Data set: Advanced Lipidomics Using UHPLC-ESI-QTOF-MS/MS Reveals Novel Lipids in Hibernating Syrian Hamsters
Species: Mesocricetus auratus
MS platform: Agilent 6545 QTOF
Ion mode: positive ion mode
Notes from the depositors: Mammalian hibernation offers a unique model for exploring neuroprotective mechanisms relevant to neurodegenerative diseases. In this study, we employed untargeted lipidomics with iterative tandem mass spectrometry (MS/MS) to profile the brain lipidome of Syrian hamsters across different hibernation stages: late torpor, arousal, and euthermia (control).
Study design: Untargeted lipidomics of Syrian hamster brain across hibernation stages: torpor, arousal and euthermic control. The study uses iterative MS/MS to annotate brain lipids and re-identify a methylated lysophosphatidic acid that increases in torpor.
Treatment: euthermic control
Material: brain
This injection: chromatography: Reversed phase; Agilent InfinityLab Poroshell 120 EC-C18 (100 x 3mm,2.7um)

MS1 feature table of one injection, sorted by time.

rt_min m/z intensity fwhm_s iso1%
17.97 1237.066 8.7e2 6 -
17.97 490.985 7.3e2 15 -
17.97 794.978 7.3e2 35 -
17.97 696.981 6.8e2 4 -
17.97 408.961 5.9e2 9 -
17.99 228.984 2.6e3 175 -
17.99 392.990 1.6e3 8 -
17.99 242.977 1.2e3 5 -
17.99 389.259 7.8e2 39 -
17.99 200.988 7.5e2 10 -
17.99 364.995 7.1e2 4 -
17.99 474.992 7.1e2 11 -
18.01 352.975 1.3e3 4 -
18.01 328.930 7.5e2 4 -
18.01 214.982 6.8e2 93 -
18.02 103.956 2.0e3 9 -
18.02 844.606 1.8e3 7 54
18.02 818.591 1.4e3 7 47
18.02 164.958 1.2e3 5 -
18.02 166.958 1.1e3 5 -
18.02 395.410 1.0e3 5 -
18.02 846.618 8.5e2 6 -
18.02 330.900 7.5e2 8 -
18.02 412.904 5.7e2 4 -
18.02 142.938 5.5e2 4 -
18.04 108.904 4.1e3 7 -
18.04 248.897 2.0e3 6 -
18.04 306.852 1.6e3 4 -
18.04 203.223 1.1e3 7 -
18.04 147.932 9.7e2 7 -
18.04 246.924 8.2e2 7 -
18.04 372.888 6.7e2 5 -
18.04 160.181 6.5e2 4 -
18.06 106.905 4.8e3 7 -
18.06 215.223 1.8e3 7 -
18.06 227.223 1.4e3 12 -
18.06 146.165 1.1e3 7 -
18.06 149.931 1.0e3 7 -
18.06 129.139 9.8e2 7 -
18.06 290.885 9.1e2 7 -
18.06 158.166 7.6e2 9 -
18.06 396.937 5.4e2 6 -
18.07 105.954 9.6e2 11 -
18.07 152.071 5.3e2 8 -
18.09 232.930 1.2e3 24 -
18.09 147.114 5.5e2 9 -
18.11 760.585 1.3e3 6 -
18.11 157.108 8.9e2 20 -
18.12 543.342 1.0e3 6 -
18.12 106.086 5.8e2 25 -
18.21 274.915 6.1e2 9 -
18.26 157.975 6.4e2 18 -
18.27 104.107 2.1e3 5 -
18.27 132.077 5.6e2 10 -
18.34 155.974 1.4e3 17 -
18.42 114.948 6.0e2 13 -
18.46 243.171 5.5e2 23 -
18.59 246.929 5.3e2 34 -
18.69 171.156 6.1e2 47 -
18.84 155.974 5.4e2 5 -
